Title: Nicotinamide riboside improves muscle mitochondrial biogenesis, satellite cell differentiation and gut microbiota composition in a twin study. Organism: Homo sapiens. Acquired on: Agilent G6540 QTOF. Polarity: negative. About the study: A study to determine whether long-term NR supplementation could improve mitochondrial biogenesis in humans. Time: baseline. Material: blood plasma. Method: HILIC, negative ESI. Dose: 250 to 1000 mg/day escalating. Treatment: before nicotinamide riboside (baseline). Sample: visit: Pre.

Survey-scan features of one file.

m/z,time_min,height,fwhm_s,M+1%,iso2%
821.013,0.08,9.5e2,8,-,-
931.010,0.09,8.9e2,10,-,-
389.001,0.10,1.2e3,6,-,-
807.005,0.11,8.4e2,15,-,-
366.989,0.12,9.6e2,4,-,-
690.998,0.13,1.1e3,4,-,-
302.994,0.13,1.1e3,7,-,-
718.993,0.13,1.1e3,2,-,-
624.994,0.13,1.0e3,6,-,-
534.993,0.13,9.5e2,8,-,-
448.990,0.14,1.3e3,5,-,-
560.997,0.14,1.1e3,12,-,-
515.004,0.14,1.1e3,4,-,-
689.001,0.14,1.1e3,13,-,-
675.002,0.14,9.7e2,17,-,-
291.001,0.14,9.5e2,3,-,-
352.986,0.15,1.1e3,6,-,-
446.988,0.15,1.0e3,5,-,-
834.998,0.15,8.9e2,9,-,-
935.011,0.15,8.3e2,18,-,-
941.016,0.15,8.3e2,12,-,-
728.998,0.15,8.2e2,5,-,-
519.001,0.16,9.7e2,9,-,-
360.993,0.17,1.2e3,15,-,-
761.002,0.17,1.1e3,10,-,-
286.988,0.17,9.9e2,10,-,-
278.990,0.17,9.6e2,19,-,-
803.008,0.17,9.1e2,10,-,-
324.996,0.18,1.3e3,6,-,-
536.993,0.18,1.2e3,9,-,-
694.995,0.18,1.1e3,7,-,-
445.001,0.18,9.8e2,4,-,-
222.995,0.18,8.4e2,8,-,-
914.999,0.19,8.4e2,6,-,-
332.998,0.20,1.3e3,6,-,-
392.988,0.20,1.2e3,13,-,-
679.007,0.20,9.9e2,9,-,-
909.006,0.20,8.7e2,13,-,-
331.000,0.20,8.5e2,5,-,-
781.000,0.20,8.1e2,9,-,-
676.998,0.21,1.1e3,20,-,-
334.990,0.21,1.0e3,3,-,-
226.996,0.23,1.0e3,7,-,-
247.000,0.23,9.5e2,19,-,-
819.003,0.23,9.4e2,20,-,-
871.009,0.23,8.7e2,13,-,-
785.006,0.24,1.3e3,16,-,-
418.990,0.24,9.9e2,3,-,-
442.989,0.24,9.9e2,9,-,-
698.994,0.24,8.8e2,6,-,-
336.994,0.25,1.1e3,7,-,-
556.999,0.25,9.3e2,10,-,-
863.004,0.25,8.3e2,12,-,-
308.996,0.26,1.2e3,4,-,-
340.995,0.26,1.0e3,12,-,-
741.002,0.26,9.9e2,13,-,-
766.999,0.26,9.5e2,7,-,-
424.991,0.27,1.2e3,13,-,-
284.997,0.27,1.0e3,6,-,-
230.987,0.27,9.3e2,6,-,-
288.992,0.27,9.0e2,6,-,-
576.993,0.27,8.9e2,10,-,-
240.990,0.28,1.2e3,18,-,-
530.994,0.28,1.1e3,10,-,-
206.990,0.28,1.1e3,10,-,-
262.997,0.29,1.2e3,7,-,-
370.992,0.29,1.1e3,9,-,-
537.001,0.29,1.1e3,10,-,-
859.004,0.29,8.9e2,12,-,-
939.009,0.29,8.3e2,9,-,-
290.987,0.30,9.0e2,5,-,-
835.000,0.30,8.1e2,8,-,-
330.993,0.31,1.2e3,6,-,-
591.004,0.31,1.0e3,11,-,-
722.996,0.31,9.6e2,7,-,-
755.001,0.31,9.5e2,8,-,-
250.996,0.31,9.5e2,6,-,-
767.009,0.31,9.4e2,4,-,-
800.995,0.31,8.8e2,4,-,-
886.999,0.31,8.2e2,6,-,-
556.991,0.32,1.2e3,4,-,-
336.989,0.32,1.1e3,6,-,-
384.992,0.32,1.1e3,7,-,-
468.991,0.32,1.1e3,6,-,-
260.998,0.32,9.1e2,10,-,-
947.008,0.32,9.0e2,20,-,-
793.004,0.32,8.8e2,14,-,-
847.009,0.32,8.6e2,6,-,-
866.994,0.32,8.4e2,7,-,-
499.002,0.33,1.3e3,3,-,-
338.990,0.33,1.1e3,3,-,-
304.992,0.33,8.4e2,6,-,-
334.989,0.34,1.1e3,3,-,-
751.008,0.34,1.0e3,11,-,-
734.996,0.35,1.1e3,7,-,-
476.994,0.35,1.1e3,10,-,-
437.002,0.35,1.1e3,6,-,-
688.996,0.35,9.5e2,5,-,-
891.004,0.35,8.4e2,10,-,-
889.001,0.36,8.3e2,6,-,-
719.003,0.37,1.2e3,15,-,-
388.995,0.37,1.2e3,14,-,-
280.984,0.37,1.0e3,3,-,-
510.993,0.37,9.3e2,4,-,-
612.999,0.39,1.0e3,4,-,-
1269.249,0.40,1.2e3,2,-,-
644.992,0.40,8.7e2,6,-,-
460.995,0.41,1.1e3,8,-,-
683.001,0.43,1.1e3,21,-,-
560.997,0.43,1.0e3,4,-,-
568.998,0.43,1.0e3,7,-,-
861.005,0.43,9.6e2,26,-,-
747.008,0.44,1.2e3,15,-,-
767.001,0.44,1.1e3,31,-,-
608.994,0.44,1.1e3,12,-,-
819.012,0.44,1.1e3,17,-,-
881.003,0.44,1.0e3,21,-,-
913.011,0.44,9.5e2,28,-,-
1023.007,0.44,9.3e2,6,-,-
248.993,0.44,8.5e2,7,-,-
312.992,0.45,1.3e3,10,-,-
643.001,0.45,1.2e3,73,-,-
703.004,0.45,1.2e3,18,-,-
761.010,0.45,1.2e3,12,-,-
298.996,0.45,1.1e3,40,-,-
813.014,0.45,1.0e3,6,-,-
790.999,0.45,1.0e3,13,-,-
917.008,0.45,1.0e3,28,-,-
983.013,0.45,8.4e2,26,-,-
584.997,0.46,1.3e3,31,-,-
699.004,0.46,1.3e3,26,-,-
689.005,0.46,1.3e3,10,-,-
775.008,0.46,1.3e3,7,-,-
320.996,0.46,1.3e3,14,-,-
551.003,0.46,1.3e3,9,-,-
653.008,0.46,1.2e3,6,-,-
785.003,0.46,1.2e3,24,-,-
723.006,0.46,1.1e3,14,-,-
821.007,0.46,1.1e3,32,-,-
837.008,0.46,1.1e3,25,-,-
853.008,0.46,1.1e3,31,-,-
867.008,0.46,1.0e3,26,-,-
817.008,0.46,1.0e3,20,-,-
783.003,0.46,1.0e3,37,-,-
901.004,0.46,9.3e2,12,-,-
907.013,0.46,9.1e2,18,-,-
176.998,0.46,9.0e2,10,-,-
877.018,0.46,9.0e2,4,-,-
957.008,0.46,8.8e2,58,-,-
883.017,0.46,8.5e2,5,-,-
909.002,0.46,8.5e2,7,-,-
1049.017,0.46,8.4e2,4,-,-
713.005,0.47,1.3e3,18,-,-
622.999,0.47,1.3e3,44,-,-
771.005,0.47,1.2e3,27,-,-
737.005,0.47,1.2e3,27,-,-
903.013,0.47,1.1e3,4,-,-
849.007,0.47,1.1e3,19,-,-
963.015,0.47,1.1e3,7,-,-
941.009,0.47,9.1e2,12,-,-
869.014,0.47,9.0e2,6,-,-
827.000,0.47,8.7e2,7,-,-
751.004,0.48,1.3e3,29,-,-
378.997,0.48,1.2e3,12,-,-
725.008,0.48,1.2e3,4,-,-
282.996,0.48,1.2e3,15,-,-
653.000,0.48,1.2e3,66,-,-
893.014,0.48,1.2e3,10,-,-
833.014,0.48,1.1e3,7,-,-
793.004,0.48,1.1e3,8,-,-
779.006,0.48,1.1e3,62,-,-
765.002,0.48,1.1e3,17,-,-
857.008,0.48,1.1e3,15,-,-
841.017,0.48,1.1e3,4,-,-
823.005,0.48,1.0e3,24,-,-
803.010,0.48,1.0e3,32,-,-
929.011,0.48,1.0e3,19,-,-
855.007,0.48,1.0e3,9,-,-
919.010,0.48,9.5e2,11,-,-
894.997,0.48,9.5e2,4,-,-
222.999,0.48,9.4e2,31,-,-
875.010,0.48,9.3e2,21,-,-
987.006,0.48,8.9e2,4,-,-
975.009,0.48,8.4e2,3,-,-
977.008,0.48,8.1e2,9,-,-
781.004,0.49,1.3e3,17,-,-
671.002,0.49,1.2e3,28,-,-
687.002,0.49,1.2e3,35,-,-
741.005,0.49,1.1e3,23,-,-
208.984,0.49,1.1e3,6,-,-
224.997,0.49,1.1e3,6,-,-
825.006,0.49,1.0e3,20,-,-
873.006,0.49,1.0e3,12,-,-
911.007,0.49,9.8e2,29,-,-
897.006,0.49,9.5e2,7,-,-
1013.013,0.49,9.4e2,4,-,-
1087.011,0.49,8.6e2,6,-,-
1071.012,0.49,8.2e2,11,-,-
979.007,0.50,1.0e3,4,-,-
905.007,0.50,1.0e3,4,-,-
873.015,0.50,9.7e2,9,-,-
813.007,0.50,9.7e2,39,-,-
931.007,0.50,8.9e2,6,-,-
927.005,0.50,8.8e2,29,-,-
973.008,0.50,8.4e2,12,-,-
616.995,0.51,1.3e3,18,-,-
797.006,0.51,1.2e3,28,-,-
787.012,0.51,1.1e3,13,-,-
935.010,0.51,1.1e3,15,-,-
883.006,0.51,9.2e2,5,-,-
891.001,0.51,8.8e2,8,-,-
899.010,0.51,8.7e2,7,-,-
943.000,0.52,9.4e2,7,-,-
725.002,0.53,1.1e3,28,-,-
863.010,0.53,8.6e2,7,-,-
1105.020,0.53,8.1e2,6,-,-
514.995,0.54,1.2e3,7,-,-
723.002,0.54,1.0e3,9,-,-
871.008,0.54,8.8e2,24,-,-
793.005,0.55,1.1e3,29,-,-
909.016,0.55,1.0e3,3,-,-
236.980,0.55,1.0e3,9,-,-
1055.012,0.55,8.2e2,11,-,-
454.997,0.56,1.1e3,5,-,-
805.006,0.56,1.1e3,31,-,-
266.991,0.56,8.9e2,5,-,-
761.001,0.57,1.2e3,13,-,-
744.998,0.57,1.0e3,13,-,-
688.994,0.58,9.2e2,5,-,-
885.004,0.58,9.1e2,35,-,-
807.007,0.58,9.0e2,9,-,-
981.008,0.58,8.6e2,10,-,-
542.992,0.59,1.1e3,6,-,-
709.003,0.61,1.2e3,37,-,-
929.000,0.61,9.2e2,9,-,-
759.002,0.62,9.7e2,4,-,-
617.003,0.63,1.2e3,20,-,-
979.002,0.63,9.2e2,10,-,-
670.998,0.63,9.1e2,9,-,-
756.998,0.63,8.8e2,6,-,-
638.995,0.64,1.1e3,14,-,-
774.998,0.64,1.1e3,7,-,-
633.008,0.64,9.8e2,6,-,-
885.016,0.64,9.0e2,14,-,-
759.014,0.64,8.8e2,6,-,-
260.997,0.64,8.5e2,8,-,-
430.995,0.65,1.3e3,26,-,-
674.999,0.65,1.3e3,12,-,-
380.990,0.65,1.2e3,5,-,-
713.001,0.65,1.1e3,6,-,-
620.996,0.65,1.1e3,9,-,-
727.008,0.65,1.1e3,7,-,-
855.007,0.65,9.9e2,35,-,-
791.007,0.65,9.7e2,62,-,-
849.007,0.65,9.0e2,9,-,-
823.012,0.65,9.0e2,4,-,-
839.001,0.65,8.3e2,12,-,-
328.998,0.65,8.3e2,8,-,-
869.013,0.65,8.1e2,9,-,-
538.995,0.66,1.2e3,23,-,-
551.002,0.66,1.1e3,23,-,-
316.999,0.66,1.1e3,5,-,-
518.990,0.66,1.1e3,6,-,-
635.002,0.66,1.0e3,20,-,-
278.990,0.66,1.0e3,32,-,-
242.989,0.66,1.0e3,29,-,-
720.996,0.66,9.6e2,7,-,-
761.012,0.66,9.6e2,6,-,-
719.000,0.66,8.7e2,7,-,-
611.005,0.67,1.3e3,20,-,-
330.993,0.67,1.0e3,7,-,-
593.004,0.67,9.0e2,7,-,-
955.006,0.67,8.1e2,16,-,-
304.996,0.68,1.0e3,7,-,-
775.009,0.68,9.9e2,20,-,-
224.996,0.68,9.5e2,13,-,-
829.014,0.68,8.4e2,9,-,-
282.999,0.68,8.4e2,9,-,-
418.997,0.69,1.3e3,6,-,-
284.996,0.69,1.2e3,11,-,-
296.996,0.69,1.2e3,15,-,-
412.991,0.69,1.2e3,6,-,-
238.996,0.69,1.1e3,43,-,-
364.999,0.69,1.0e3,4,-,-
304.992,0.69,9.8e2,14,-,-
363.000,0.69,9.5e2,5,-,-
370.998,0.70,1.3e3,10,-,-
296.998,0.70,1.2e3,13,-,-
847.007,0.70,1.1e3,30,-,-
689.002,0.70,1.1e3,20,-,-
288.998,0.70,1.0e3,19,-,-
760.998,0.70,1.0e3,2,-,-
723.000,0.70,9.7e2,29,-,-
272.998,0.70,8.4e2,13,-,-
584.999,0.71,1.2e3,21,-,-
411.000,0.71,1.1e3,7,-,-
681.003,0.71,1.1e3,89,-,-
478.998,0.71,1.1e3,32,-,-
639.001,0.71,1.1e3,29,-,-
792.530,0.71,1.0e3,9,-,-
711.008,0.72,9.9e2,4,-,-
801.007,0.72,9.6e2,33,-,-
550.994,0.73,1.3e3,9,-,-
777.006,0.73,1.0e3,20,-,-
557.003,0.73,9.2e2,5,-,-
250.995,0.74,1.1e3,13,-,-
445.004,0.74,9.7e2,6,-,-
545.003,0.75,1.2e3,5,-,-
668.998,0.75,1.1e3,4,-,-
570.997,0.75,1.0e3,10,-,-
178.880,0.75,1.0e3,7,-,-
671.002,0.75,9.9e2,14,-,-
735.003,0.75,9.5e2,11,-,-
943.007,0.75,9.5e2,17,-,-
204.065,0.75,8.9e2,3,-,-
119.036,0.75,8.2e2,3,-,-
352.992,0.76,1.2e3,5,-,-
362.993,0.76,1.0e3,4,-,-
292.985,0.76,1.0e3,7,-,-
727.007,0.76,9.9e2,12,-,-
528.992,0.76,9.4e2,7,-,-
895.007,0.76,8.3e2,28,-,-
349.002,0.76,8.1e2,5,-,-
424.998,0.78,1.1e3,6,-,-
236.995,0.78,9.5e2,6,-,-
789.012,0.78,9.2e2,18,-,-
266.988,0.78,9.2e2,4,-,-
336.990,0.79,1.3e3,9,-,-
386.996,0.79,1.1e3,8,-,-
330.997,0.79,8.8e2,4,-,-
943.021,0.79,8.2e2,5,-,-
368.996,0.81,1.3e3,10,-,-
603.007,0.81,1.2e3,6,-,-
364.997,0.81,8.9e2,4,-,-
815.004,0.82,8.9e2,13,-,-
865.000,0.82,8.6e2,10,-,-
394.989,0.83,1.2e3,7,-,-
322.993,0.83,1.1e3,11,-,-
346.993,0.83,9.9e2,17,-,-
869.005,0.83,9.0e2,36,-,-
236.980,0.83,8.6e2,12,-,-
811.005,0.83,8.5e2,17,-,-
460.991,0.84,1.1e3,5,-,-
690.996,0.84,8.9e2,8,-,-
527.003,0.84,8.8e2,4,-,-
268.992,0.86,1.0e3,7,-,-
302.993,0.86,9.5e2,3,-,-
330.988,0.86,9.4e2,6,-,-
480.991,0.87,1.0e3,6,-,-
493.001,0.87,1.0e3,4,-,-
993.008,0.87,8.1e2,10,-,-
599.003,0.88,9.9e2,4,-,-
378.993,0.89,8.8e2,6,-,-
560.999,0.90,1.2e3,15,-,-
342.988,0.90,1.0e3,6,-,-
569.007,0.90,8.9e2,5,-,-
835.013,0.90,8.5e2,13,-,-
372.996,0.91,1.2e3,7,-,-
526.991,0.91,1.0e3,4,-,-
903.006,0.91,8.4e2,42,-,-
734.999,0.91,8.1e2,5,-,-
318.988,0.92,1.2e3,6,-,-
368.988,0.92,1.2e3,12,-,-
620.996,0.92,1.1e3,14,-,-
767.011,0.92,9.6e2,8,-,-
306.994,0.92,9.3e2,4,-,-
682.996,0.92,9.0e2,5,-,-
849.005,0.92,8.8e2,11,-,-
452.993,0.93,1.0e3,7,-,-
698.994,0.93,8.7e2,5,-,-
627.007,0.93,8.7e2,7,-,-
818.999,0.94,1.2e3,4,-,-
410.992,0.94,1.0e3,12,-,-
460.994,0.94,9.5e2,6,-,-
246.982,0.94,9.3e2,5,-,-
394.992,0.95,1.3e3,7,-,-
813.537,0.95,1.1e3,2,-,-
655.005,0.95,1.0e3,7,-,-
601.006,0.96,1.0e3,4,-,-
312.991,0.96,1.0e3,4,-,-
879.002,0.96,8.7e2,15,-,-
790.571,0.97,1.3e3,4,-,-
615.005,0.97,1.1e3,23,-,-
750.541,0.97,1.0e3,2,-,-
894.995,0.97,8.3e2,12,-,-
1049.006,0.98,8.7e2,6,-,-
290.999,0.98,8.2e2,3,-,-
829.004,0.99,9.8e2,20,-,-
735.009,1.01,1.0e3,12,-,-
465.000,1.02,1.2e3,9,-,-
366.995,1.02,1.2e3,8,-,-
656.997,1.02,1.1e3,5,-,-
675.002,1.02,1.1e3,23,-,-
292.991,1.02,1.0e3,15,-,-
749.004,1.02,9.8e2,23,-,-
717.000,1.02,9.3e2,44,-,-
823.004,1.02,9.1e2,34,-,-
765.002,1.02,8.7e2,27,-,-
899.006,1.02,8.5e2,16,-,-
767.000,1.02,8.5e2,9,-,-
